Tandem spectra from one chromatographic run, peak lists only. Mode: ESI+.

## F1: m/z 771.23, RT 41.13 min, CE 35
strong (>30%): 317.15 318.13 319.15 463.02 464.16 626.10 627.00
medium (5-30%): 428.13 429.21 465.08 478.97 480.20 481.03 591.26 607.86 609.14 610.10 611.05 667.20 741.38 755.17 755.78

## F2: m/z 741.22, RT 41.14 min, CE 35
strong (>30%): 287.06 288.10 434.09
medium (5-30%): 256.71 299.21 432.97 448.98 476.07 544.53 579.21 580.29 595.15 596.12 636.16 678.44 680.47 686.07 705.74 723.13
weak (<5%): 353.17 560.22 712.82

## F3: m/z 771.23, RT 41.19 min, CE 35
strong (>30%): 317.07
medium (5-30%): 463.04 478.96 624.94
weak (<5%): 302.08 359.12 427.17 445.05 607.00 608.93

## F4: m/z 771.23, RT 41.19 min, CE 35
strong (>30%): 317.11 624.96
medium (5-30%): 463.08 478.99
weak (<5%): 302.10 427.13 445.21 607.02 609.04

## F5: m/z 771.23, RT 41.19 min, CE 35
strong (>30%): 316.99 318.22 319.25 464.18 465.15 627.07
medium (5-30%): 427.13 429.27 446.14 463.05 478.94 480.33 481.36 591.01 608.21 609.15 611.08 624.94 626.00 667.15 737.15 741.12

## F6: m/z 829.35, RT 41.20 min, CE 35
strong (>30%): 672.18 797.22
medium (5-30%): 614.40 635.32 640.30 667.25 779.34
weak (<5%): 658.08 761.24 769.16 793.18 811.19

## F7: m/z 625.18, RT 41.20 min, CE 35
strong (>30%): 317.05
medium (5-30%): 478.92
weak (<5%): 462.78

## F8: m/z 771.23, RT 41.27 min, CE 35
strong (>30%): 317.10 624.94
medium (5-30%): 463.10 479.02
weak (<5%): 302.12 427.14 608.96

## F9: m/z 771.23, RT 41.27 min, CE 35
strong (>30%): 317.04 318.11 319.17 625.94 626.94
medium (5-30%): 447.10 463.12 464.18 465.09 478.97 480.02 481.04 505.48 609.05 610.04 611.13 624.97 635.30 740.36 755.04
weak (<5%): 428.25 429.28

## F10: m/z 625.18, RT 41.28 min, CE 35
strong (>30%): 317.07
medium (5-30%): 478.93
weak (<5%): 462.89

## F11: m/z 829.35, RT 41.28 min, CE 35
strong (>30%): 672.12 797.23
medium (5-30%): 614.37 635.30 640.23 779.29
weak (<5%): 658.14 667.28 737.22 753.28 761.38 769.33 793.30 810.99

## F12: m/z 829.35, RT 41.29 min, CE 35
strong (>30%): 672.20 673.26 797.41 798.30
medium (5-30%): 614.32 615.32 636.27 640.32 641.28 668.20 780.15
weak (<5%): 453.28 511.11 635.29 659.13 667.36 737.35 738.31 762.40 794.43 812.24

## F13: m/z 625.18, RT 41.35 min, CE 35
strong (>30%): 317.07
medium (5-30%): 478.93
weak (<5%): 462.91

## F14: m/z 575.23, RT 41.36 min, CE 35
strong (>30%): 233.00 413.03
medium (5-30%): 187.10 190.94 205.09 209.11 215.03 250.93 341.13 377.15 395.24
weak (<5%): 173.03 177.11 245.09 269.03 323.11 359.09

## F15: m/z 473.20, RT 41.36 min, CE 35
strong (>30%): 341.11
medium (5-30%): 275.09 317.07 335.09 342.24 455.11
weak (<5%): 179.03 312.18 318.03 333.06 336.08 456.02

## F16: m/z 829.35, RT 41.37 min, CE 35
strong (>30%): 672.22 673.17 797.29 798.33
medium (5-30%): 614.39 615.44 636.23 640.43 641.31 668.25 738.35 780.33 794.28
weak (<5%): 511.25 635.26 659.02 667.18 754.21 762.33 769.54 773.31 812.19

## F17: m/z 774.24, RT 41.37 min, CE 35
strong (>30%): 271.94 317.02 318.08 319.19 428.35 667.27 668.18 755.56
medium (5-30%): 320.09 447.33 481.19 572.14 604.27 605.14 627.24 627.99 635.12 680.35 723.89 733.11 742.32 756.45

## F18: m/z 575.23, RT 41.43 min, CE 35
strong (>30%): 233.06 413.16
medium (5-30%): 187.06 191.06 204.99 209.06 215.12 250.94 268.98 377.07 395.24 412.47
weak (<5%): 173.08 177.17 189.13 299.12 323.16 341.10 359.02 556.23

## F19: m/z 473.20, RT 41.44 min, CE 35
strong (>30%): 335.16 341.14
medium (5-30%): 317.13 342.22
weak (<5%): 185.12 225.10 275.06 333.17 336.15 455.10

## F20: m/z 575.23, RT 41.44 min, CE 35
strong (>30%): 232.94 234.10 413.07 414.12
medium (5-30%): 173.09 177.06 187.23 191.13 205.01 205.99 209.08 209.96 215.00 216.04 250.89 251.95 272.11 359.96 377.30 378.14 395.17 396.27

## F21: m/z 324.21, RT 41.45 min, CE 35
strong (>30%): 268.14
weak (<5%): 212.08

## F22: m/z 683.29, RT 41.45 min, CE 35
strong (>30%): 526.21
medium (5-30%): 319.62 378.99 494.14 508.14 512.38 525.38 534.01 605.48 615.54 620.05 622.35 647.22 651.40 665.36
weak (<5%): 381.15 594.51 633.37 634.23 637.61 639.13 664.42

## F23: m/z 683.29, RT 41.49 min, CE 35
strong (>30%): 526.24 664.89
medium (5-30%): 318.76 475.28 494.06 512.29 521.22 530.07 544.96 592.31 603.08 617.40 633.24 643.73 647.15 651.10 665.64 671.51 673.65 674.63
weak (<5%): 520.08 669.76

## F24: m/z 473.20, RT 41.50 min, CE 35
strong (>30%): 335.19 341.19
medium (5-30%): 225.06 317.11 342.20 411.19
weak (<5%): 184.82 207.04 275.29 312.14 336.15 413.11 455.20 456.22

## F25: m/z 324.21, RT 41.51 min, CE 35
strong (>30%): 268.12
weak (<5%): 212.11

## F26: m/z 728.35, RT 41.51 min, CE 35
strong (>30%): 526.06 633.52 652.15 670.00 710.18 713.15
medium (5-30%): 257.20 374.38 404.32 411.46 489.78 547.20 580.02 592.28 630.06 634.22 635.53 677.52 683.04 684.13 692.49 696.32

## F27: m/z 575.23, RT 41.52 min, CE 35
strong (>30%): 232.97 413.20 414.17
medium (5-30%): 188.25 191.05 205.07 209.01 215.03 216.06 233.90 251.15 252.13 269.11 270.04 300.36 329.81 360.14 368.96 444.24 513.55 557.44 558.34

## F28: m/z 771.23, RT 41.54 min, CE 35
strong (>30%): 317.11
medium (5-30%): 463.03 479.02 625.04
weak (<5%): 285.01 607.18 608.56 624.42 735.09 738.14

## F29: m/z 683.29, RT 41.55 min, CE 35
strong (>30%): 526.21 665.18
medium (5-30%): 401.37 412.90 494.26 507.23 566.61 570.18 593.71 614.90 629.60 633.28 639.10 647.01 651.28
weak (<5%): 251.10 319.14 546.11 546.98 663.01 664.53 665.78

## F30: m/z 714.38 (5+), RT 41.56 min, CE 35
strong (>30%): 693.16
medium (5-30%): 673.37 841.42
weak (<5%): 653.70 654.42 694.10 816.58 871.75 1022.63

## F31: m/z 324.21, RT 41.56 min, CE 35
strong (>30%): 268.11
weak (<5%): 212.07

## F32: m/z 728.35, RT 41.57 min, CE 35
strong (>30%): 316.04 501.35 526.05 652.13 667.38 669.94 683.04 710.57 716.27
medium (5-30%): 305.13 479.79 519.13 547.00 548.50 578.03 583.97 634.08 647.60 670.62 680.35 696.29 708.42

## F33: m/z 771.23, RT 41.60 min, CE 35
strong (>30%): 317.06
medium (5-30%): 463.07 479.03 624.87
weak (<5%): 302.13 358.90 427.11 538.78 687.05 702.25 712.83 723.69 737.22 738.30 751.77 753.00

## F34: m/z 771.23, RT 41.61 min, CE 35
strong (>30%): 317.10 318.12
medium (5-30%): 383.15 464.19 479.06 480.08 526.05 610.28 625.03 626.02 682.97 694.12 739.10 741.21 754.03
weak (<5%): 384.22 523.13 582.96 690.26 695.76 706.20 718.27

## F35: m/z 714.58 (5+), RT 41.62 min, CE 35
strong (>30%): 693.20
medium (5-30%): 673.40 841.75
weak (<5%): 792.04 816.80 1022.65

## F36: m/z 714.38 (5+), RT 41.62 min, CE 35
strong (>30%): 693.13
medium (5-30%): 653.98 673.43 696.17 872.16 1022.75
weak (<5%): 645.42 694.13 694.98 705.44 791.84 792.71 816.50 841.78

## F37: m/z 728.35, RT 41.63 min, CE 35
strong (>30%): 456.54 526.27 578.88 652.03 683.18 684.28 698.87 710.50
medium (5-30%): 245.05 332.59 356.48 556.54 598.23 647.47 650.08 660.96 670.13 681.64 691.97 709.71 718.84 728.40

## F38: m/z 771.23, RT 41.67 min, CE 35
strong (>30%): 317.10 751.84
medium (5-30%): 427.02 463.14 478.93 620.38 624.93 685.01 687.35 705.87 714.38 715.61 723.31 724.49 733.84 738.44 740.35 745.11 747.47
weak (<5%): 615.42 713.60 719.63

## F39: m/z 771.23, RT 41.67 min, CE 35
strong (>30%): 317.01 318.12 463.25 740.81 745.69
medium (5-30%): 275.12 302.22 478.86 480.05 526.15 533.27 581.80 608.44 626.04 674.22 679.85 687.75 688.87 720.50 726.07 739.36 752.74

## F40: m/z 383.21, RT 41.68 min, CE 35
strong (>30%): 365.05
medium (5-30%): 329.11 347.06
weak (<5%): 311.16 337.16

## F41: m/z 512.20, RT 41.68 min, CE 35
strong (>30%): 365.20
medium (5-30%): 437.27
weak (<5%): 494.25

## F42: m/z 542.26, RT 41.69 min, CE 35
strong (>30%): 327.18 344.81 362.95 510.33 524.23
medium (5-30%): 220.28 228.19 294.96 310.38 316.22 361.39 362.31 379.76 385.27 387.27 388.22 427.07 470.21 492.32 506.21 507.11 526.22

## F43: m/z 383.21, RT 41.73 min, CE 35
strong (>30%): 366.07
medium (5-30%): 330.14 348.12
weak (<5%): 312.13 338.22

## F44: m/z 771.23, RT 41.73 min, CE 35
strong (>30%): 317.19 463.94 479.71 585.72 625.76 681.20 683.40 746.27
medium (5-30%): 318.14 462.98 480.32 525.92 548.33 587.21 593.83 605.12 647.42 679.55 687.54 734.36 738.93 752.82

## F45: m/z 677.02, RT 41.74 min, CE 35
strong (>30%): 653.66
weak (<5%): 566.32 634.13 658.24

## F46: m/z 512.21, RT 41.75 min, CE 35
strong (>30%): 365.16
medium (5-30%): 437.10
weak (<5%): 494.22

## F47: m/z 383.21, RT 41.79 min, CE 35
strong (>30%): 365.07
medium (5-30%): 329.13 347.10
weak (<5%): 311.07 337.27

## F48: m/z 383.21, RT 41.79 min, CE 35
strong (>30%): 366.05
medium (5-30%): 330.13 348.15
weak (<5%): 312.08 338.18

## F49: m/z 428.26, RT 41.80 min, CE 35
strong (>30%): 365.08 383.08
medium (5-30%): 347.05
weak (<5%): 329.07 410.30

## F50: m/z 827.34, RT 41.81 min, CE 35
strong (>30%): 809.15
medium (5-30%): 647.14 777.19
weak (<5%): 615.41 707.93 795.30

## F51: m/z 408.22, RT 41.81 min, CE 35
strong (>30%): 142.95 210.88
medium (5-30%): 124.83 193.09 327.05 390.23
weak (<5%): 132.90 222.94 302.22 345.17 363.15 365.03 371.44 373.22 400.16

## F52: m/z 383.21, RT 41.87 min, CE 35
strong (>30%): 366.05
medium (5-30%): 330.10 348.20
weak (<5%): 312.14 338.11

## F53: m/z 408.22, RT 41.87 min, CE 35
strong (>30%): 142.90 210.92
medium (5-30%): 192.96 345.21 363.14 390.21 399.03
weak (<5%): 125.07 175.11 195.11 209.02 239.24 243.12 307.00 355.83 362.50 377.10 378.13

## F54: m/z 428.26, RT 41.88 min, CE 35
strong (>30%): 365.12 383.06
medium (5-30%): 347.10
weak (<5%): 329.15

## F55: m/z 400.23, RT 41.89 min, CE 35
strong (>30%): 382.06 383.00
medium (5-30%): 150.06 162.05 162.94 215.27 221.27 228.67 258.62 281.87 297.44 300.86 303.99 309.77 314.14 325.66 336.65 337.51 351.45 354.44 365.29 384.78

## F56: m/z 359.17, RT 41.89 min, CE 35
strong (>30%): 197.09
weak (<5%): 166.95 179.08 341.13

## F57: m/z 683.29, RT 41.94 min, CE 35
strong (>30%): 526.17 651.24
medium (5-30%): 336.77 468.04 493.96 608.39 633.30 647.24 665.21
weak (<5%): 401.24 442.66 452.01 511.90 521.05 607.46

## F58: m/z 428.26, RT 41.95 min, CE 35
strong (>30%): 365.07 383.13
medium (5-30%): 347.12 411.32
weak (<5%): 328.99

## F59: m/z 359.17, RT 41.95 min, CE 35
strong (>30%): 197.06
weak (<5%): 167.03 341.10

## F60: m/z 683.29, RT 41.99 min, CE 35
strong (>30%): 526.16 651.13
medium (5-30%): 525.25 589.27 633.16 647.30 665.33
weak (<5%): 319.10 401.05 465.56 468.29 494.32 495.63 512.14 563.48 641.93 646.51 660.73

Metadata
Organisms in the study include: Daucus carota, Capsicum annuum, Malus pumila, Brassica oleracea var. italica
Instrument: LTQ-FT (Thermo Fisher Scientific)
Run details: tissue: fruit; isolate: KDRI2022_SE62_KP014; organism: Cucurbita maxima
Title: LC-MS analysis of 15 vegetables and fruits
